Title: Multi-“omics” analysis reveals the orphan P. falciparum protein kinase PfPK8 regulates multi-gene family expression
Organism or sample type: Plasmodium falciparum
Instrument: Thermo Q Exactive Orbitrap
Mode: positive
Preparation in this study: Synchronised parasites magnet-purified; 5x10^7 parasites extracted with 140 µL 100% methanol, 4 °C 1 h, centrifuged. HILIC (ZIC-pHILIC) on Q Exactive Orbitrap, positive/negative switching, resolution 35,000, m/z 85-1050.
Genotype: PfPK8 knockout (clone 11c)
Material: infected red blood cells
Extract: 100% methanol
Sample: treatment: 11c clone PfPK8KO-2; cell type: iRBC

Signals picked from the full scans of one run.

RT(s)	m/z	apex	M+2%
912	348.756	1.8e5	-
912	385.132	1.6e5	-
912	133.086	1.4e5	-
912	120.066	1.4e5	-
912	378.212	1.3e5	-
912	133.045	1.1e5	-
913	134.064	9.2e5	-
913	265.114	7.9e5	-
913	253.079	3.3e5	-
913	413.790	3.0e5	-
913	134.058	2.2e5	-
913	617.179	2.0e5	-
913	315.095	1.9e5	-
913	668.264	1.8e5	-
913	186.136	1.6e5	-
913	407.140	1.4e5	-
913	196.133	1.3e5	-
913	275.088	1.2e5	-
914	511.096	6.4e5	-
914	171.017	3.2e5	-
914	137.046	2.9e5	-
914	813.682	1.6e5	-
914	163.075	1.6e5	-
914	287.096	1.3e5	-
915	155.043	1.1e6	-
915	157.080	7.8e5	-
915	205.082	5.2e5	-
915	262.103	2.8e5	-
915	592.213	1.7e5	-
915	156.094	1.6e5	-
915	451.328	1.1e5	-
916	122.586	6.2e5	-
916	86.060	4.4e5	-
916	276.196	2.5e5	-
916	363.080	1.9e5	-
916	278.098	1.7e5	-
916	212.074	1.4e5	-
916	358.233	1.2e5	-
917	148.060	7.1e5	-
917	359.156	4.6e5	-
917	198.097	2.9e5	-
917	239.105	2.8e5	-
917	136.589	1.5e5	-
917	523.154	1.2e5	-
917	246.182	1.1e5	-
917	132.077	1.1e5	-
918	507.181	4.3e5	-
918	315.158	2.6e5	-
918	246.144	1.1e5	-
918	97.065	1.1e5	-
919	87.044	1.2e6	-
919	245.169	1.1e6	-
919	104.063	4.9e5	-
919	351.251	1.8e5	-
919	204.123	1.3e5	-
919	236.124	1.3e5	-
919	90.055	1.2e5	-
920	104.077	4.5e5	35
920	104.079	3.6e5	-
920	184.091	3.2e5	-
920	147.113	1.4e5	-
920	178.059	1.2e5	-
920	414.291	1.2e5	-
921	231.026	4.7e5	-
921	100.112	2.5e5	-
921	474.185	2.3e5	-
922	86.060	9.7e5	-
922	272.172	5.0e5	-
922	253.008	4.0e5	-
922	146.980	4.0e5	-
922	184.067	3.8e5	-
922	146.165	3.2e5	-
922	340.225	3.0e5	-
922	316.161	2.8e5	-
922	248.053	2.1e5	-
922	123.040	1.7e5	-
922	234.077	1.2e5	-
922	473.236	1.2e5	-
922	260.053	1.1e5	-
922	335.193	1.1e5	-
922	105.068	1.1e5	-
923	340.303	3.0e5	-
923	415.230	2.6e5	-
923	266.148	2.0e5	-
923	330.073	2.0e5	-
923	156.091	1.9e5	-
923	356.755	1.3e5	-
923	130.086	1.2e5	-
923	453.411	1.2e5	-
923	268.983	1.1e5	-
924	439.143	1.2e5	-
925	333.177	1.5e5	-
925	296.116	1.3e5	-
925	205.068	1.3e5	-
926	599.400	2.1e5	-
927	235.092	6.6e5	-
927	104.081	2.1e5	-
927	270.069	2.0e5	-
927	342.142	1.6e5	-
927	229.155	1.5e5	-
